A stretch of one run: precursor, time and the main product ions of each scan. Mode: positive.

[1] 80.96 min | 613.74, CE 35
307.25 100
415.23 39
596.25 38
586.14 31
537.31 30
569.30 29
555.53 28
594.97 28
529.79 26
595.63 25
349.23 21
589.95 19
423.20 17
306.28 17
264.98 16
576.92 16
381.32 15
567.07 14
567.70 13
451.35 13
309.31 12
577.73 12

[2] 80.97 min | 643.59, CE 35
625.41 100
335.41 63
643.66 45
336.28 38
455.31 38
615.40 36
585.36 31
490.40 30
286.01 23
389.33 23
367.65 20
512.76 19
606.72 17
608.25 17
265.52 16
597.62 16
284.97 15
527.10 14
269.39 14
627.93 12
355.05 12
559.28 12

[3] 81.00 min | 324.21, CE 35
268.12 100

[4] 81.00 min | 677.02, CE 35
658.94 100
659.70 37
626.81 28
668.86 27
603.24 25
631.37 23
630.55 21
613.31 21
449.27 21
404.38 20
333.29 19
646.32 19
354.41 18
596.37 17
623.24 17
364.30 16
560.62 16
507.09 15
511.53 13
502.54 13
667.34 12
578.66 12

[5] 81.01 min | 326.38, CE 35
186.17 100
308.20 12
270.14 9
326.44 9
187.21 8
184.25 4

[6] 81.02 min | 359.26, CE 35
341.20 100
251.26 15
340.52 14
265.22 8
323.16 7
247.06 5

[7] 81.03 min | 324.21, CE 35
268.12 100

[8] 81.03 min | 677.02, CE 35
641.00 100
659.61 96
635.73 68
623.61 67
615.47 66
452.64 64
658.61 63
657.31 59
426.49 53
473.27 48
637.28 48
662.32 47
421.28 43
583.68 40
530.05 40
352.36 39
491.22 38
543.52 37
617.45 37
640.30 37
645.25 36
487.33 35

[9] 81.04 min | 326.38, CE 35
186.09 100
308.15 17
270.19 16
326.33 10
187.07 9
309.25 6
269.18 5
184.10 4

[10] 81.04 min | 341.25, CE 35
324.29 100
323.68 7
248.30 4

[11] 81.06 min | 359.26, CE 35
341.13 100
251.27 15
265.31 11
247.22 5
323.40 4
135.16 4

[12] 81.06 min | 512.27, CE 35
494.34 100
495.19 71
395.74 45
380.37 35
424.25 33
460.91 28
496.30 27
404.12 26
177.12 25
414.08 22
508.36 21
456.30 19
397.43 18
444.01 18
450.52 16
471.08 16
327.26 15
336.70 15
469.11 15
468.44 14
451.37 14
503.22 14

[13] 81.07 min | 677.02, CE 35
639.61 100
659.60 77
345.11 73
354.24 65
618.07 61
515.24 58
444.44 52
627.27 49
654.85 48
563.53 43
342.93 43
658.13 39
475.22 39
612.85 35
598.50 34
425.94 33
642.05 33
631.52 30
625.65 29
477.11 28
393.83 27
622.46 25

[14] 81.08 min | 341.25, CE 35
324.22 100

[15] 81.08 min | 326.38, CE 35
186.12 100
308.22 21
270.11 19
269.12 10
326.39 8
187.08 8
309.20 7
184.33 4

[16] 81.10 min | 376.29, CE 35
341.13 100
359.25 54
305.36 19
358.19 19
331.00 14
327.24 13
206.13 9
344.33 9
357.14 9
349.87 8
308.30 7
334.99 7
208.85 7
232.97 6
248.45 6
345.17 6
360.01 4
172.96 4
354.81 4
266.75 4

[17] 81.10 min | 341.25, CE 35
324.24 100
323.33 5

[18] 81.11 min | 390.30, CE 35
341.21 100
359.12 10

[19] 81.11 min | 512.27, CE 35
495.31 100
494.20 38
463.31 28
285.17 28
503.06 26
433.20 20
481.40 19
352.20 16
490.33 14
443.21 14
438.70 12
378.33 12
457.31 11
239.02 11
279.27 11
177.03 10
336.84 10
493.02 10
447.97 10
322.32 10
415.39 9
257.20 9

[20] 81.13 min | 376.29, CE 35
341.20 100
358.32 91
359.16 76
305.47 54
326.93 46
322.90 15
334.79 14
269.77 12
340.25 12
308.50 11
328.91 10
357.26 10
298.66 9
355.27 9
376.43 9
275.03 8
149.01 8
187.09 7
283.14 7
360.24 7
110.85 7
325.09 6

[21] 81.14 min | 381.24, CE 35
363.27 100
308.47 17
364.36 4

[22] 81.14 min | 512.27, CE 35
495.36 100
421.20 48
494.07 45
500.77 39
389.19 35
398.32 35
425.11 34
416.66 30
466.21 30
191.17 24
279.24 19
330.24 19
477.22 18
346.20 18
357.36 17
308.92 17
249.12 17
484.38 15
488.50 15
467.30 13
331.01 13
475.28 13

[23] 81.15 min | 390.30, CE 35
341.21 100
358.95 13
372.33 4

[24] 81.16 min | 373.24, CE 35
355.15 100
279.18 24
311.24 16
281.07 10
327.14 10
357.19 9
312.28 9
337.20 7
331.44 7
265.21 7
120.78 7
364.09 7
171.13 6
356.49 6
291.72 5
194.88 5
257.63 5
118.78 5
246.16 4
157.07 4

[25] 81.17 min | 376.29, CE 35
341.21 100
359.19 74
358.24 57
305.42 24
335.30 23
332.32 23
376.46 20
308.57 19
367.05 17
340.18 14
345.17 13
327.23 13
341.82 11
286.86 11
314.23 10
259.33 9
237.13 9
355.19 9
330.38 8
334.65 8
348.20 8
149.10 8

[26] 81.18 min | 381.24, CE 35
363.24 100
308.28 30
364.33 5
335.16 4

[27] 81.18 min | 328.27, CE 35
310.16 100
282.28 7
250.22 6
249.05 4
311.06 4

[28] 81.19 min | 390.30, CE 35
341.23 100
359.09 15

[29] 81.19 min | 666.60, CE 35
648.10 100
649.30 86
311.04 44
575.06 42
592.02 39
501.52 35
657.56 32
629.93 32
590.27 27
588.86 26
492.19 25
642.94 25
666.42 23
392.88 21
510.39 21
462.57 20
507.90 20
393.58 19
376.35 17
218.11 16
256.32 15
602.02 14

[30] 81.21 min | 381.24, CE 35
363.22 100
308.40 25
364.28 4

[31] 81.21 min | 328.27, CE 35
310.17 100
282.26 12
311.13 8
214.07 6
292.34 5
297.14 5
228.03 5
250.21 4

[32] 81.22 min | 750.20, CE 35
731.58 100
713.44 57
593.61 35
715.20 34
444.05 32
447.41 29
703.02 25
642.18 24
330.24 23
603.56 23
417.23 22
329.04 20
391.47 19
365.33 18
513.67 18
607.82 16
623.05 15
625.47 15
351.44 13
584.11 13
535.04 12
647.57 11

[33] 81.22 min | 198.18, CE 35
82.92 100
96.95 92
106.89 58
120.98 57
68.90 43
92.92 42
80.92 41
94.95 41
128.06 28
99.88 27
110.89 26
113.90 26
163.09 21
78.86 21
71.83 21
124.90 20
66.86 19
135.06 18
180.11 18
85.87 14
141.98 14
139.01 13

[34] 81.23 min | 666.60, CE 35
649.05 100
619.99 86
630.67 63
455.37 50
648.24 50
660.50 35
340.97 32
578.84 31
647.08 30
328.21 25
543.51 24
447.43 23
202.94 22
378.19 21
466.33 20
657.45 20
414.21 19
604.65 19
403.42 18
324.39 15
256.02 13
616.88 12

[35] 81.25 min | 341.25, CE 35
325.17 100
307.22 6

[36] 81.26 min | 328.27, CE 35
310.19 100
282.22 8
250.13 6
311.07 5
214.09 4

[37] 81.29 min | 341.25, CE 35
325.18 100
307.20 6

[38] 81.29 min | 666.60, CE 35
648.37 100
657.20 33
630.11 27
649.27 22
621.20 16
312.94 15
445.12 12
630.80 11
560.40 11
467.93 11
658.31 10
337.30 9
666.99 9
611.13 7
566.43 6
638.19 6
634.71 6
277.40 6
237.38 6
473.29 5
585.61 5
557.20 5

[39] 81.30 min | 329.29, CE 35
311.13 100
250.87 13
283.09 8
252.85 7
287.91 6
297.15 5
293.24 4
269.16 4

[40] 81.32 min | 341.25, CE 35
325.17 100
307.27 7

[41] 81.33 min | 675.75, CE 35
658.12 100
657.49 44
352.75 39
611.25 33
630.22 27
539.14 23
265.09 21
537.33 21
579.04 19
441.34 18
545.43 17
318.14 17
500.40 16
587.41 15
531.23 15
438.45 15
427.16 15
572.76 15
600.90 15
210.94 14
362.10 14
391.11 13

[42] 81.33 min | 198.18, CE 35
96.84 100
82.93 89
106.99 64
120.91 60
94.93 51
92.88 50
68.90 49
80.92 48
113.98 36
110.95 36
99.93 35
180.16 28
128.04 27
71.76 26
78.88 23
124.97 21
156.04 19
162.91 18
85.86 17
66.94 16
85.01 14
181.11 14

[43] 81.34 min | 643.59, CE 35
625.26 100
597.14 65
626.34 58
643.54 49
335.29 39
513.30 28
607.77 22
581.41 21
406.26 21
329.19 18
278.99 17
323.11 16
579.01 16
418.08 15
541.83 14
391.34 14
503.27 14
549.14 12
476.24 12
400.29 11
519.97 11
413.30 11

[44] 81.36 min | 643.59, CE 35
335.40 100
625.49 82
585.14 66
451.55 45
606.98 35
601.27 27
635.57 26
336.48 19
221.09 19
511.32 19
608.18 18
397.02 17
512.80 17
459.07 16
443.22 16
319.13 15
435.09 14
626.44 14
395.27 12
337.71 11
359.13 10
473.23 10

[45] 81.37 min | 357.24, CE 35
339.20 100
315.89 5
321.21 5

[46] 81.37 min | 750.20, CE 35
731.40 100
714.06 58
704.36 51
703.35 49
701.46 48
732.57 37
740.63 36
733.78 32
722.93 32
313.36 30
476.33 28
533.28 27
330.25 27
683.54 23
617.77 22
223.19 22
321.14 19
691.96 18
291.39 17
264.21 17
646.53 17
318.28 16

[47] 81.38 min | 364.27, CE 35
346.13 100
355.29 43
347.09 24
136.99 23
203.15 19
314.96 15
288.17 11
354.62 10
336.04 10
143.07 9
318.16 9
161.14 9
305.14 9
308.32 9
192.84 8
191.97 8
357.28 7
328.09 7
133.11 7
253.06 7
265.28 7
269.36 7

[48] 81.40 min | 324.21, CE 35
268.12 100

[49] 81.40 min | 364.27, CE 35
346.25 100
355.67 94
347.11 41
225.11 25
175.09 20
173.96 20
224.09 18
295.25 16
364.35 16
144.99 14
276.09 13
332.64 12
139.11 11
310.20 11
130.87 10
318.36 10
323.29 10
336.43 10
337.31 9
192.95 9
270.21 8
176.14 8

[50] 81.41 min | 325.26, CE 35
269.12 100
307.16 37
268.18 27
247.21 9
213.13 5
170.98 5

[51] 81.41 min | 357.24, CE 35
339.23 100
321.31 10
315.84 8
325.25 7
263.11 4

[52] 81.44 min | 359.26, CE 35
341.21 100
251.22 20
340.59 13
323.23 8
265.22 8
247.20 5

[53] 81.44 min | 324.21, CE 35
268.14 100

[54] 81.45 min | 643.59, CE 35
335.52 100
579.18 43
590.90 35
625.27 34
597.28 32
336.43 31
449.58 31
452.93 28
606.53 28
612.08 25
621.31 25
305.42 23
607.30 22
261.27 22
296.78 19
602.15 19
225.01 18
440.49 17
333.19 16
593.83 15
399.16 14
468.17 14

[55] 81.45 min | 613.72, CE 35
595.44 100
307.51 59
455.10 58
306.41 46
509.51 45
496.92 44
596.41 44
554.28 41
604.73 41
567.37 41
586.05 40
439.31 39
541.26 32
531.73 32
553.39 30
571.91 25
574.49 23
295.24 21
397.20 21
546.62 21
576.13 20
592.66 19

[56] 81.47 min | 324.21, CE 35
268.12 100

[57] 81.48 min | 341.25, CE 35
324.27 100

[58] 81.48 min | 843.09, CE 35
825.17 100
596.47 96
706.17 94
819.93 86
837.44 85
775.90 63
408.72 51
750.67 47
365.23 42
267.11 38
745.76 35
580.67 34
749.27 32
806.40 31
764.02 29
826.19 28
558.26 26
445.17 23
683.13 22
824.35 15

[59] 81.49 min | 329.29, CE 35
311.21 100
252.93 12
250.89 12
255.03 8
293.02 8
249.29 7
282.88 5
200.89 5
215.14 5
170.96 4
229.27 4
329.34 4

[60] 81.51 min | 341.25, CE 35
324.27 100

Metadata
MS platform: LTQ-FT (Thermo Fisher Scientific)
Sample: a blank or control run
Title: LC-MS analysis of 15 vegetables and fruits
